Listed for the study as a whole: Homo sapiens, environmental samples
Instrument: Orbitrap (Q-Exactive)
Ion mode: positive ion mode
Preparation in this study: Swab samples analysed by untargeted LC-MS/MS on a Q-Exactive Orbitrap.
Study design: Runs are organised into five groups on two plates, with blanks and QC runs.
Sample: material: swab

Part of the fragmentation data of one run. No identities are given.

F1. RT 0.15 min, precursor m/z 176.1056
# major
176.1054, 135.0790, 82.0531, 134.0729
# moderate
94.0532, 95.0618, 108.0697, 88.0229, 161.0834
# minor
134.0618, 149.0611, 136.0842, 149.0965, 120.0571, 119.0871, 131.0869, 117.0710, 159.0817, 107.0869, 159.1180, 133.1028, 91.0558, 83.0614, 93.0458

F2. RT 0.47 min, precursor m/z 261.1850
# major
261.1842
# moderate
149.0252
# minor
205.1247, 189.1316

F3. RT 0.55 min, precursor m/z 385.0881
# major
120.0810, 166.0886
# moderate
385.0859, 176.0158, 216.9781, 238.0199, 339.0792, 252.0733, 167.0896, 237.0308, 367.0798, 222.0244
# minor
121.0856, 110.0727, 192.0119

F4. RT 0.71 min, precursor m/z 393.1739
# major
393.1727
# moderate
149.0233
# minor
361.1464, 150.0266, 120.0817, 362.1548, 150.0155, 151.0297, 167.0355, 233.0730, 86.0980, 110.0729

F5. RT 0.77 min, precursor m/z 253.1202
# major
166.0862, 120.0810
# moderate
253.1212, 207.1130, 167.0900, 235.1116
# minor
121.0860, 87.0454, 231.0345, 109.0665, 95.0502, 162.0922, 81.0710, 186.0088

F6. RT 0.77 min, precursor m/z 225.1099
# major
225.1095
# moderate
203.0004, 184.9896
# minor
167.0724, 95.0495, 208.0054, 207.1039, 123.0819, 107.0869, 179.0724, 99.0458, 149.0981, 109.0662, 97.0661, 95.0870, 209.0827, 84.0458, 149.0620, 111.0821, 165.0566, 130.9806, 148.9911, 109.1031, 203.0228, 165.0926, 155.9761, 121.0660, 221.0127

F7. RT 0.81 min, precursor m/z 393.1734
# major
393.1727
# moderate
120.0827, 166.0889, 149.0257
# minor
150.0291, 361.1542, 167.0366, 167.0721, 121.0856, 151.0293, 362.1584, 316.0925, 168.0387

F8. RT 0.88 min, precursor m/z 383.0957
# major
383.0947
# moderate
185.0451, 252.0766, 120.0821, 221.0455
# minor
184.0759, 125.0971, 369.0946, 370.4492, 225.0395, 252.0525, 288.6843

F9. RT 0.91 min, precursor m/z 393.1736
# major
393.1726
# moderate
149.0232
# minor
361.1464, 150.0268, 120.0810, 166.0883, 217.0765, 167.0358, 143.1081, 362.1544, 125.0973

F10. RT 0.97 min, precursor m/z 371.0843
# major
371.0834, 265.0048
# moderate
246.9948, 217.0749, 125.0965, 353.0803, 107.0869, 199.0670, 89.0612
# minor
143.1079, 210.9884, 238.0970, 145.0504, 97.0296, 127.0402, 245.0728, 85.0297, 192.1258, 266.0130, 264.1841, 133.0868, 229.2019, 103.0407, 97.1022

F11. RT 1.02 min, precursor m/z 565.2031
# major
188.0705
# moderate
205.0970, 146.0599, 189.0738
# minor
206.1001

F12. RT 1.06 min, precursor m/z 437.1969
# major
437.1989
# moderate
188.0734
# minor
149.0252, 285.0809, 205.0992, 257.0844, 360.0853, 342.0727, 265.0100, 130.0661, 306.1582, 146.0614, 189.0756, 303.0936, 166.0040, 297.3195, 387.6915, 183.8335

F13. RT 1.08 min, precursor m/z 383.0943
# major
383.0944
# moderate
185.0419, 221.0455
# minor
120.0824, 97.0295, 133.0874, 265.0075, 215.0946, 181.0859, 89.0609, 342.0712, 187.0296, 120.0743, 347.1718, 125.0967

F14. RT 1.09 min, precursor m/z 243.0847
# major
243.0838, 155.0723
# moderate
181.0494, 217.0747, 140.0485, 199.0640, 102.0928, 215.0590, 193.1384, 193.0499, 225.0790, 165.0571, 195.0657, 95.0506, 207.0682
# minor
123.0457, 227.0626, 156.0763, 84.9609, 226.1588, 221.0378, 133.0303, 81.0712, 109.0662, 123.0817, 86.0977, 151.0771, 137.0611

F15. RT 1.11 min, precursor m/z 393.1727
# major
393.1726
# moderate
361.1469
# minor
149.0232, 150.0286, 188.0706, 362.1560, 167.0358, 120.0818, 146.0614, 151.0297, 349.0561

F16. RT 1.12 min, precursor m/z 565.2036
# major
188.0705
# moderate
205.0971, 146.0599, 189.0737
# minor
206.1041

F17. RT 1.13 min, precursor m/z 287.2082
# major
261.0544, 287.2074
# moderate
279.0653, 182.1539, 265.0048, 217.0682, 184.1696, 228.1597, 123.0443
# minor
135.0458, 246.9986, 139.0407, 130.0993, 114.1041, 192.0364, 271.1241, 235.0788, 252.1739, 84.9611, 241.0780, 116.0720, 174.0251, 270.1843, 158.0938

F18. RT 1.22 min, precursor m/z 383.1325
# major
383.1307
# moderate
221.0817
# minor
220.0731, 225.1110, 185.0437, 185.0827, 89.0610, 127.0407, 181.0854, 120.0820, 97.0298, 215.0929, 153.0558, 91.9266, 151.0035, 93.9248

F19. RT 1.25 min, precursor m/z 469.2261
# major
469.2256
# moderate
139.0389
# minor
291.0910, 123.0457, 311.3321

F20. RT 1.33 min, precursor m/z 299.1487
# major
89.0602, 299.1464, 133.0859, 283.1749
# moderate
177.1118
# minor
87.0455, 281.1410, 100.0771, 284.1824

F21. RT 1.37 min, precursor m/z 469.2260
# major
469.2252
# moderate
139.0389
# minor
123.0458, 291.0905, 181.0509, 225.1110, 165.0558, 133.8840, 267.1244, 434.0247, 140.9952, 78.0701

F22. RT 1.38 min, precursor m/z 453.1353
# major
139.0389, 123.0440
# moderate
165.0547, 147.0459, 85.0297, 291.0912, 140.0441
# minor
151.0405, 124.0482

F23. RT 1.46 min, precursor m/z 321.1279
# major
303.1403
# minor
223.1357, 99.0451, 304.1497, 185.0449, 120.0817, 207.0554, 280.1778, 139.0410, 135.0812, 123.0821, 188.0592, 161.0228, 184.0081, 83.0503, 259.1571, 219.1301, 108.9688, 231.1533, 125.0615

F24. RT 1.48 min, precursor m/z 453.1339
# major
139.0389, 123.0442
# moderate
291.0859, 165.0545, 147.0440
# minor
140.0439, 85.0298, 292.0934, 207.0669

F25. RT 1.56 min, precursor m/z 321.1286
# major
303.1414
# moderate
241.1473, 304.1481
# minor
223.1348, 99.0451, 233.0724, 127.0769, 280.1790, 139.0402, 181.0499, 97.0663, 95.0866, 227.0888, 193.1413, 141.0921, 253.0712, 109.0658, 97.0295, 111.0816, 142.1234, 119.0866, 316.3222, 210.0313, 159.1035, 251.0838, 87.0452, 83.8892, 80.9086

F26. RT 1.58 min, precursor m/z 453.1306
# major
139.0389, 123.0442
# moderate
165.0548, 291.0862, 85.0297, 147.0443
# minor
273.0766, 140.0442, 151.0410, 97.0294

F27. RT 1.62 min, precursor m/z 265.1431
# major
175.0754, 135.0804, 203.1066, 247.1326, 119.0857, 187.1117, 159.1169, 165.0909, 175.1143, 161.0961, 201.1273, 109.0650, 159.0805, 95.0495, 147.0806, 105.0703, 121.0649, 229.1222
# moderate
217.1220, 173.0962, 193.0858, 211.1116, 173.1324, 145.1031, 111.0443, 93.0704, 139.0388, 131.0857

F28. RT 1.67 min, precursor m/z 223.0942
# major
223.0940
# minor
95.0496, 99.0445, 165.0909, 149.0961, 109.0651, 123.0808, 207.1412, 201.0464, 207.1038, 135.0806, 155.9748, 161.0984, 121.1015, 121.0665, 147.0803, 200.9724, 85.0653, 119.0857, 205.1256, 163.1118, 93.0714, 137.0978, 107.0869, 145.1030, 179.1091, 97.0663, 219.0572

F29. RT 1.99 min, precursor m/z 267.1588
# major
209.1207, 267.1621, 249.1528, 99.0458
# moderate
191.1098, 167.1093, 123.0824, 231.1422, 189.1304, 149.0983, 109.0666, 101.0614, 95.0872, 125.0617, 141.0931, 207.1415, 95.0508, 249.1158, 107.0873, 149.0256, 121.1031, 173.0988, 145.1033, 210.1242, 163.1144, 111.0822, 93.0714, 81.0714

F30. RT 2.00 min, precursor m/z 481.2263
# major
481.2255
# moderate
177.0547
# minor
151.0390, 149.0616, 178.0602, 135.0570, 273.1166, 301.1118, 449.2058, 86.0977, 123.0455, 185.0829, 127.0400, 350.1880, 136.0770, 137.0609, 120.0822, 297.1123

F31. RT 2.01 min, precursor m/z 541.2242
# major
541.2255
# moderate
283.1556, 271.1161
# minor
281.1389, 86.0975, 151.0399, 297.0697, 181.0516, 245.0738, 232.8012, 389.0492, 256.0887, 401.0560, 207.0672, 223.8159, 243.1376, 91.9239, 225.0821

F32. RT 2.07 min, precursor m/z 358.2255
# major
189.0940, 277.1464
# moderate
95.0163, 145.0679, 147.0471, 190.0963, 295.1568, 77.0067, 278.1484, 197.1171
# minor
89.0602, 121.0319, 86.0970

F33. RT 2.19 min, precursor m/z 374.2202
# major
145.0679, 95.0163, 147.0471
# moderate
189.0940, 321.1723, 77.0059, 233.1201
# minor
146.0701, 191.0735, 322.1747, 121.0316, 190.0962

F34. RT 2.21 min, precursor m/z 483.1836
# major
483.1837
# minor
137.0596, 303.0864, 351.1467, 184.0759, 257.0847, 138.0647, 153.0559, 250.0816, 335.1006, 123.0455

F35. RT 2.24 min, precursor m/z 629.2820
# major
629.2736
# moderate
347.1508, 337.1576
# minor
181.0517, 421.1921, 181.0884, 175.0778, 151.0409, 167.0721, 123.0449, 137.0612, 193.0884, 317.1059, 163.0766, 422.1932, 381.8953, 251.9672, 147.0458, 207.0553, 244.2585, 85.0295, 246.8734, 91.0551, 275.1253, 85.0185

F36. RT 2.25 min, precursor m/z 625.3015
# major
625.3034
# minor
181.0516, 151.0400, 315.1415, 279.1387, 250.0794, 120.0818, 462.8412, 199.7756, 107.0506, 530.3500, 89.0607, 85.0294, 81.9577, 231.0771, 87.0451, 98.8656

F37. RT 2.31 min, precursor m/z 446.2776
# major
147.0471, 145.0679, 95.0163
# moderate
189.0940, 365.1988, 191.0733, 77.0059, 235.0993, 165.0577
# minor
121.0317, 148.0486, 366.2012, 233.1197, 146.0703, 190.0962

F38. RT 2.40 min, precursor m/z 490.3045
# major
147.0471, 95.0163
# moderate
191.0732, 145.0679, 409.2249, 189.0940, 77.0059, 165.0577
# minor
148.0488, 121.0317, 235.0992, 192.0754

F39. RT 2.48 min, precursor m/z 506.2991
# major
147.0471
# moderate
95.0163, 77.0059, 191.0732, 145.0678, 189.0940
# minor
148.0485, 121.0317, 165.0577, 235.0992

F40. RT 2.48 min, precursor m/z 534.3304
# major
147.0471
# moderate
95.0163, 191.0732, 145.0678, 77.0059, 189.0939, 165.0576
# minor
235.0992, 148.0488, 121.0317, 453.2505, 534.3306

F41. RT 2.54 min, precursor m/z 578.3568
# major
147.0471, 95.0163
# moderate
191.0733, 167.0702, 145.0679, 77.0059, 235.0990, 189.0939, 165.0577
# minor
121.0317, 181.0494, 148.0488, 497.2775, 173.0596, 387.1440, 578.3563

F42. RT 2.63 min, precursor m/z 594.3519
# major
147.0471, 95.0163
# moderate
191.0733, 77.0059, 145.0679
# minor
189.0940, 235.0994, 148.0483, 121.0317, 165.0577, 89.0602

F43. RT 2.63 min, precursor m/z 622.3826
# major
147.0471, 95.0163
# moderate
191.0733, 145.0679, 77.0059, 235.0993, 189.0940, 165.0577
# minor
121.0317, 148.0488, 541.3031, 622.3837, 192.0757

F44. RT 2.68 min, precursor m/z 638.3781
# major
147.0471, 95.0163
# moderate
191.0732, 77.0059, 145.0679
# minor
235.0993, 189.0940, 121.0316, 148.0484, 165.0577, 89.0602

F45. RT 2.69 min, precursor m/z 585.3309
# major
95.0164, 147.0472
# moderate
77.0060, 145.0679, 191.0733, 121.0318, 165.0577
# minor
148.0487, 189.0941, 96.0155

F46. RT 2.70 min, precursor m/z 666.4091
# major
147.0472, 95.0163
# moderate
191.0733, 145.0679, 77.0059, 235.0993, 165.0578, 189.0940, 121.0317
# minor
148.0489, 89.0602, 666.4084, 192.0756

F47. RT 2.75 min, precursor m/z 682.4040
# major
147.0470, 95.0163
# moderate
191.0732, 77.0059, 145.0678
# minor
235.0992, 189.0939, 165.0576, 89.0602, 121.0316, 148.0488

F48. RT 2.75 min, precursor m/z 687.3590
# major
687.3587
# minor
669.3478, 181.0494, 670.3514

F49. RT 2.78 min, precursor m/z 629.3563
# major
147.0471, 95.0163
# moderate
77.0059, 191.0733, 145.0698, 121.0317, 165.0579
# minor
181.0493, 137.0596, 189.0942, 148.0511, 89.0603, 629.3619, 106.0291, 297.1125, 271.0975

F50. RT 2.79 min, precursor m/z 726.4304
# major
147.0471, 95.0163
# moderate
191.0732, 145.0679, 77.0059, 235.0993
# minor
165.0576, 121.0317, 189.0940, 89.0602, 148.0487, 117.0912

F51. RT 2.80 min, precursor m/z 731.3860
# major
731.3849
# minor
713.3740, 714.3764, 181.0494, 715.3757
